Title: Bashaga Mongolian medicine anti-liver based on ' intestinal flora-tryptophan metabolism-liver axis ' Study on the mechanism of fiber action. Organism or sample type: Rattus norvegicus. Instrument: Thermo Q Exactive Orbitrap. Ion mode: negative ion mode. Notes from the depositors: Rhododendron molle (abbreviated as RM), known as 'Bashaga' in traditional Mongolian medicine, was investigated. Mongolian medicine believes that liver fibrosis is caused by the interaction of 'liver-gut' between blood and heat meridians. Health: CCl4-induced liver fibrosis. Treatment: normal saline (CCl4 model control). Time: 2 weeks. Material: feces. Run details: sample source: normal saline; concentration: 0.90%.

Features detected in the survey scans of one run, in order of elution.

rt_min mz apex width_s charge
0.67 117.9276 6.4e5 17 -
0.78 146.9376 5.2e5 56 -
0.96 209.9485 1.1e7 6 1
0.96 134.8935 1.1e6 8 -
0.99 306.9392 1.2e7 6 1
0.99 192.9581 4.2e6 8 -
0.99 305.9265 2.5e6 10 1
0.99 403.9295 2.0e6 8 1
0.99 278.9442 1.9e6 6 1
0.99 419.9073 1.7e6 8 1
0.99 275.9060 9.9e5 8 -
0.99 279.9203 9.0e5 6 -
0.99 322.9167 6.5e5 6 -
0.99 191.9455 6.2e5 15 -
0.99 281.9174 5.7e5 6 -
0.99 533.8894 5.2e5 6 -
0.99 298.8836 5.1e5 8 -
0.99 389.8867 4.3e5 8 -
1.02 272.9590 5.2e7 10 1
1.02 289.9490 2.6e7 10 1
1.02 386.9393 1.5e7 8 1
1.02 288.9365 1.2e7 10 1
1.02 402.9167 1.1e7 8 1
1.02 174.9552 5.1e6 12 1
1.02 516.8970 4.4e6 8 1
1.02 175.9678 3.9e6 12 1
1.02 261.9541 3.6e6 10 -
1.02 500.9197 3.3e6 8 -
1.02 130.9825 2.9e6 12 1
1.02 472.9246 2.8e6 8 -
1.02 501.9208 2.0e6 8 -
1.02 502.9176 1.9e6 8 -
1.02 262.9301 1.8e6 8 1
1.02 474.9224 1.7e6 8 1
1.02 473.9259 1.7e6 8 -
1.02 418.8943 1.7e6 8 1
1.02 488.9023 1.6e6 8 -
1.02 532.8746 1.5e6 8 -
1.02 426.9190 1.4e6 8 -
1.02 358.9445 1.3e6 8 -
